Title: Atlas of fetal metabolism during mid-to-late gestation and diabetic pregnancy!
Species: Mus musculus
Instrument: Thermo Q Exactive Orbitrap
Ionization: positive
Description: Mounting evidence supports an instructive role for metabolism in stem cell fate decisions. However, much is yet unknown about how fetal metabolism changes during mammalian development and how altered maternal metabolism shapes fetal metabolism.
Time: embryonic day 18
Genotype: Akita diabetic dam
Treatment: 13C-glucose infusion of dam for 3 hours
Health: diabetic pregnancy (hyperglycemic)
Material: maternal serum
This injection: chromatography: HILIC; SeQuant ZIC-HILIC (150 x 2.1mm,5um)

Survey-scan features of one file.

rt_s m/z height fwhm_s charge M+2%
394 256.0919 2.3e4 16 - -
397 186.0616 2.2e5 15 - -
397 361.1701 1.9e5 24 - -
397 363.0642 1.5e5 15 - -
397 211.0877 1.4e5 21 - -
397 191.0169 1.3e5 15 - -
397 351.1568 1.2e5 21 - -
397 334.1382 8.5e4 18 - -
397 239.0645 8.2e4 15 - -
397 247.0569 6.8e4 22 - -
397 391.1695 5.8e4 39 - -
397 275.1224 4.9e4 18 - -
397 346.0512 4.9e4 15 - -
397 335.1431 4.1e4 25 - -
397 217.1062 3.8e4 111 - -
397 208.0775 3.6e4 12 - -
400 127.0498 3.4e5 24 - -
400 176.1276 2.3e5 24 - -
400 102.1279 1.8e5 30 - -
400 238.0912 1.7e5 21 - -
400 220.0808 1.6e5 34 - -
400 199.0360 1.6e5 25 - -
400 272.1328 1.4e5 18 - -
400 248.1119 1.2e5 24 - -
400 413.0953 1.1e5 21 - -
400 210.0611 9.6e4 15 - -
400 304.0850 7.9e4 12 - -
400 240.0350 5.9e4 15 - -
400 362.1431 5.9e4 12 - -
400 257.1485 4.2e4 60 - -
400 216.0624 3.0e4 15 - -
403 145.0490 3.7e5 12 - -
403 176.0773 3.2e5 14 - -
403 122.0268 3.2e5 30 - -
403 165.0753 3.1e5 14 - -
403 186.0959 2.0e5 15 - -
403 116.0454 2.0e5 14 - -
403 206.1324 1.5e5 12 - -
403 256.1017 1.3e5 14 - -
403 212.0100 1.3e5 39 - -
403 210.0965 1.3e5 14 - -
403 174.0756 1.2e5 33 - -
403 147.0647 1.2e5 14 - -
403 198.1062 1.2e5 14 - -
403 202.0676 1.1e5 21 - -
403 181.0701 1.0e5 12 - -
403 301.0733 9.7e4 12 - -
403 146.0595 8.5e4 11 - -
403 259.0501 6.0e4 18 - -
403 226.1080 5.9e4 12 - -
403 171.0955 5.7e4 12 - -
403 192.0860 5.6e4 21 - -
403 193.0942 4.9e4 18 - -
406 183.0960 3.6e5 44 1 66
406 719.0549 3.4e5 14 - -
406 142.0470 3.1e5 14 - -
406 229.1118 3.0e5 14 1 -
406 212.0626 2.8e5 14 - -
406 228.1070 2.8e5 14 - -
406 212.0837 2.3e5 30 - -
406 261.1370 2.1e5 21 - -
406 707.0728 1.9e5 14 - -
406 307.0249 1.9e5 32 - -
406 169.0797 1.9e5 14 - -
406 166.0696 1.7e5 14 - -
406 338.0483 1.6e5 14 - -
406 212.0858 1.6e5 27 - -
406 212.1114 1.5e5 21 - -
406 127.0387 1.5e5 17 - -
406 278.1084 1.5e5 18 - -
406 340.0457 1.4e5 11 - -
406 339.0756 1.4e5 21 - -
406 129.0543 1.2e5 12 - -
406 144.0650 1.2e5 53 - -
406 721.0521 1.1e5 11 - -
406 85.0288 1.1e5 17 - -
406 256.1645 1.1e5 43 - -
406 197.0065 1.0e5 18 - -
406 446.0518 9.7e4 11 - -
406 146.0525 8.8e4 14 - -
406 265.1102 8.7e4 21 - -
406 276.1899 8.3e4 12 - -
406 336.0517 8.2e4 11 - -
406 444.0544 8.0e4 11 - -
406 277.0987 7.7e4 11 - -
406 246.0963 7.6e4 17 - -
406 79.2288 7.2e4 11 - -
406 270.1268 7.2e4 21 - -
406 187.1072 6.3e4 14 - -
406 177.0429 6.3e4 11 - -
406 188.0912 6.3e4 30 - -
406 111.0441 6.2e4 12 - -
406 164.0824 6.0e4 32 - -
406 179.0400 6.0e4 11 - -
406 135.0839 5.7e4 44 - -
406 199.0931 5.4e4 23 - -
406 342.0428 5.0e4 11 - -
406 282.9401 4.5e4 11 - -
406 383.2158 4.1e4 96 - -
409 310.1192 3.3e5 18 1 -
409 274.0889 2.9e5 18 1 -
409 240.1173 2.2e5 18 - -
409 302.1432 2.2e5 14 - -
409 290.1528 2.1e5 24 - -
409 179.0544 2.0e5 18 - -
409 198.0237 2.0e5 17 - -
409 303.1375 1.9e5 21 1 -
409 320.0726 1.7e5 15 1 -
409 404.1005 1.6e5 21 - -
409 216.0858 1.5e5 29 - -
409 178.0703 1.4e5 29 - -
409 213.0937 1.4e5 30 - -
409 120.0567 1.4e5 15 - -
409 307.1089 1.4e5 18 - -
409 198.0687 1.3e5 21 - -
409 226.1016 1.2e5 11 - -
409 292.1013 1.2e5 18 - -
409 350.1002 1.1e5 21 - -
409 88.0396 1.1e5 9 - -
409 287.1425 1.0e5 27 - -
409 282.1678 9.8e4 17 - -
409 151.0690 9.8e4 59 - -
409 293.0965 8.4e4 33 - -
409 239.1227 8.4e4 12 - -
409 280.1088 7.3e4 14 - -
409 233.0623 7.2e4 26 - -
409 400.2424 7.1e4 135 - -
409 669.1764 6.7e4 18 - -
409 218.1014 6.6e4 18 - -
409 309.1160 5.9e4 12 - -
409 174.0326 5.7e4 55 - -
409 180.0580 5.5e4 18 - -
409 973.2574 5.1e4 65 - -
409 276.1178 5.0e4 17 - -
409 448.0483 5.0e4 11 - -
409 232.0807 4.8e4 18 - -
409 383.2022 4.1e4 18 - -
409 228.1223 4.1e4 52 - -
412 332.0935 3.0e5 21 1 -
412 306.1473 2.8e5 26 - -
412 342.1491 2.5e5 15 - -
412 188.1023 2.1e5 26 - -
412 429.1695 1.8e5 15 - -
412 235.0916 1.8e5 36 - -
412 208.0631 1.7e5 24 - -
412 308.1130 1.5e5 18 - -
412 161.0914 1.4e5 24 - -
412 219.0967 1.2e5 30 - -
412 237.1062 1.2e5 21 - -
412 358.1957 1.1e5 15 - -
412 212.1027 9.5e4 27 - -
412 392.1195 7.4e4 21 - -
412 389.1647 7.3e4 12 - -
412 212.0507 7.2e4 21 - -
412 360.1483 7.1e4 26 - -
412 493.2012 6.9e4 26 - -
412 266.1224 3.9e4 21 - -
412 220.0629 3.8e4 27 - -
415 176.0910 2.7e5 24 - -
415 212.1770 2.1e5 27 - -
415 245.0735 1.4e5 18 - -
415 247.1391 1.3e5 21 - -
415 194.1169 1.0e5 407 - -
415 290.1332 9.1e4 18 - -
415 218.1490 8.4e4 18 - -
415 250.1103 7.1e4 39 - -
415 407.0945 6.5e4 15 - -
418 324.1482 3.7e5 21 - -
418 156.0848 2.4e5 21 - -
418 212.0590 1.9e5 39 - -
418 219.1330 1.7e5 24 - -
418 300.1369 1.6e5 21 - -
418 222.0567 1.4e5 21 - -
418 225.0666 1.3e5 21 - -
418 321.1379 1.2e5 21 - -
418 168.0957 1.1e5 38 - -
418 263.0729 1.1e5 21 - -
418 502.1429 1.0e5 15 - -
418 367.1628 8.5e4 12 - -
418 297.1272 7.5e4 15 - -
418 203.1019 6.8e4 26 - -
418 299.1337 5.3e4 29 - -
418 102.0436 4.6e4 18 - -
421 494.1958 2.4e5 18 1 -
421 82.0523 1.6e5 21 - -
421 490.1819 1.4e5 15 - -
421 405.0665 1.3e5 18 - -
421 491.1854 1.2e5 12 - -
421 487.1792 1.2e5 18 - -
421 306.0601 8.4e4 12 - -
421 407.0736 7.8e4 21 - -
421 112.0869 7.5e4 32 - -
421 233.1487 6.4e4 12 - -
421 81.0444 6.3e4 15 - -
421 245.1123 5.5e4 38 - -
424 156.1023 3.4e5 15 - -
424 132.0266 3.2e5 18 - -
424 383.0848 3.0e5 21 - -
424 304.1487 2.9e5 24 - -
424 397.1197 2.8e5 21 - -
424 244.0781 2.7e5 24 - -
424 386.1440 2.4e5 42 1 -
424 156.0503 2.2e5 18 - -
424 392.1027 1.8e5 21 - -
424 343.1519 1.5e5 27 - -
424 393.1056 1.2e5 21 - -
424 390.1036 1.1e5 21 - -
424 394.1096 9.0e4 18 - -
424 335.0932 8.3e4 12 - -
424 228.0970 7.8e4 12 - -
424 250.0983 7.7e4 24 - -
424 492.1889 6.6e4 12 - -
424 110.0583 6.1e4 18 - -
424 111.0552 5.1e4 18 - -
427 383.1140 3.8e5 18 1 26
427 287.0885 2.4e5 21 1 -
427 90.0454 2.4e5 12 - -
427 389.1342 2.3e5 24 - -
427 86.0604 1.7e5 27 - -
427 156.0867 1.6e5 18 - -
427 306.0467 1.5e5 15 - -
427 392.1644 1.2e5 36 - -
427 114.0549 1.1e5 15 - -
427 225.0456 1.1e5 24 - -
427 386.1243 1.0e5 15 - -
427 163.0788 9.1e4 35 - -
427 389.1542 5.8e4 12 - -
430 245.0792 3.5e5 17 - -
430 90.0642 2.7e5 24 - -
430 90.0776 2.5e5 24 - -
430 291.1171 1.8e5 30 - -
430 208.0686 1.6e5 27 - -
430 343.1627 1.2e5 18 - -
430 284.0649 1.1e5 12 - -
430 461.1753 1.1e5 17 - -
430 90.0321 1.1e5 35 - -
430 289.0952 1.0e5 15 - -
430 248.0940 9.7e4 20 - -
430 330.1377 9.6e4 42 - -
430 233.1122 9.0e4 27 - -
430 283.0404 8.3e4 15 - -
430 189.0864 8.2e4 35 - -
430 164.0911 6.3e4 38 - -
430 93.0891 5.5e4 12 - -
430 876.4360 5.5e4 21 - -
430 204.1216 5.4e4 24 - -
433 84.0443 2.9e5 12 - -
433 458.1652 2.6e5 18 1 -
433 464.1853 1.7e5 15 - -
433 279.1471 1.5e5 15 - -
433 318.1579 1.2e5 18 - -
433 286.1120 8.8e4 29 - -
433 273.1069 6.6e4 27 - -
433 462.1782 6.1e4 15 - -
436 465.0969 3.4e5 15 - -
436 90.0464 2.6e5 15 - -
436 523.0452 2.4e5 15 - -
436 398.0315 2.4e5 18 - -
436 90.0651 2.2e5 21 - -
436 773.0728 2.2e5 15 - -
436 90.0581 1.4e5 18 - -
436 501.0630 1.4e5 12 - -
436 263.1223 1.2e5 29 - -
436 72.0555 1.0e5 27 - -
436 87.0789 8.9e4 24 - -
436 91.0522 7.9e4 15 - -
436 388.1513 6.0e4 21 - -
436 131.0813 5.4e4 12 - -
438 108.0113 2.5e5 21 - -
438 376.0492 2.2e5 15 - -
438 131.0689 9.5e4 21 - -
438 253.0312 8.7e4 15 - -
438 391.2823 5.5e4 41 - -
438 525.0411 4.7e4 18 - -
441 130.0098 3.6e5 21 - -
441 217.1286 2.0e5 27 - -
441 130.0316 1.6e5 30 - -
441 204.0858 1.6e5 30 - -
441 365.2015 1.0e5 21 - -
441 273.0170 8.7e4 18 - -
445 110.0270 2.9e5 27 - -
445 225.1222 2.3e5 24 - -
445 522.1184 1.6e5 15 - -
445 151.0826 1.1e5 21 - -
445 75.0312 7.1e4 18 - -
445 277.1015 5.6e4 27 - -
447 148.0853 3.5e5 27 - -
447 132.1017 2.1e5 27 - -
447 130.0443 2.1e5 18 - -
447 86.0513 1.5e5 24 - -
447 338.1539 1.4e5 30 - -
447 103.0777 8.3e4 27 - -
447 172.0793 7.1e4 21 - -
447 74.0235 6.4e4 18 - -
447 518.1969 6.4e4 18 - -
450 171.0758 2.7e5 33 - -
450 130.0114 2.5e5 27 - -
450 515.1872 1.9e5 27 1 -
450 185.0317 1.8e5 12 - -
450 131.0468 1.7e5 27 - -
450 258.0742 1.6e5 15 - -
450 296.1542 1.6e5 21 - -
450 521.2071 1.5e5 24 - -
450 173.0913 1.5e5 21 - -
450 151.0866 1.3e5 27 - -
450 150.1056 1.3e5 24 - -
450 130.0397 1.2e5 27 - -
450 367.1331 1.1e5 15 - -
450 102.0743 9.7e4 21 - -
450 116.0342 8.7e4 21 - -
450 272.0899 8.6e4 12 - -
450 514.1904 5.8e4 21 - -
453 149.1018 3.6e5 27 - -
453 155.0419 3.6e5 18 - -
453 274.1215 1.6e5 21 - -
453 85.0480 1.6e5 30 - -
453 278.1235 1.4e5 21 - -
453 150.1346 1.1e5 21 - -
453 204.1333 1.0e5 15 - -
453 148.0906 1.0e5 18 - -
453 269.1137 1.0e5 15 - -
453 315.1261 9.2e4 15 - -
453 261.1433 8.7e4 18 - -
453 131.0926 8.0e4 21 - -
453 311.1223 7.6e4 24 - -
453 87.0556 5.3e4 21 - -
456 358.1626 2.8e5 27 1 -
456 307.1124 2.6e5 18 - -
456 301.1323 9.0e4 12 - -
456 517.1934 8.7e4 21 - -
456 152.0468 8.6e4 339 - -
456 970.2506 8.6e4 30 - -
456 163.0707 8.2e4 24 - -
456 345.0588 7.5e4 12 - -
456 251.0686 6.8e4 21 - -
456 239.0629 6.4e4 15 - -
460 106.0496 3.8e5 15 - -
460 161.1276 2.4e5 21 - -
460 363.1493 2.2e5 12 - -
460 222.1066 1.9e5 21 - -
460 189.0865 1.2e5 24 - -
460 126.0912 1.1e5 27 - -
460 210.1240 6.2e4 12 - -
460 270.0637 5.7e4 17 - -
462 134.0444 3.8e5 24 - -
462 209.1206 1.1e5 38 - -
462 214.1371 1.1e5 24 - -
462 527.1009 8.3e4 11 - -
462 202.0705 6.2e4 18 - -
465 266.1224 3.6e5 26 - -
465 463.0963 2.1e5 17 - -
465 291.0840 1.9e5 30 - -
465 516.1229 1.8e5 14 - -
465 292.1132 1.1e5 11 - -
465 424.0854 9.7e4 12 - -
465 547.1172 9.6e4 14 - -
465 515.0992 9.3e4 11 - -
465 326.1070 9.2e4 18 - -
465 212.1296 8.5e4 50 - -
468 271.5693 1.6e5 17 - -
468 328.0808 1.6e5 24 - -
468 826.5991 1.6e5 15 - -
468 193.0805 1.5e5 17 - -
468 331.0869 1.3e5 17 - -
468 464.0808 1.0e5 15 - -
468 172.1156 8.0e4 36 - -
468 205.0813 5.1e4 23 - -
471 991.1161 3.7e5 15 1 -
471 498.0580 3.4e5 15 - -
471 623.1328 3.4e5 24 1 -
471 618.1102 3.2e5 20 1 20
471 331.0700 2.7e5 20 - -
471 172.0598 1.8e5 17 - -
471 259.0667 1.8e5 12 - -
471 420.0910 1.6e5 20 - -
471 175.0709 1.4e5 24 - -
471 166.0254 1.3e5 12 - -
471 393.0438 1.3e5 20 - -
471 73.5643 1.2e5 12 - -
471 374.1642 1.1e5 32 - -
471 139.0174 1.1e5 24 - -
471 400.2428 9.6e4 74 - -
471 372.1451 8.9e4 15 - -
471 125.9844 7.3e4 17 - -
471 299.3040 7.2e4 12 - -
471 146.0432 7.2e4 30 - -
471 140.0002 6.0e4 18 - -
471 105.0741 3.9e4 71 - -
474 818.1091 3.1e5 15 2 -
474 406.0751 3.1e5 15 - -
474 293.0697 3.1e5 27 - -
474 323.0546 2.8e5 18 2 -
474 339.0338 2.4e5 20 - -
474 287.0537 2.4e5 20 - -
474 293.1334 2.4e5 27 - -
474 293.0548 2.4e5 21 - -
474 82.7601 2.3e5 20 - -
474 175.0310 2.2e5 18 - -
474 496.1322 6.7e4 15 - -
477 203.1133 3.6e5 30 - -
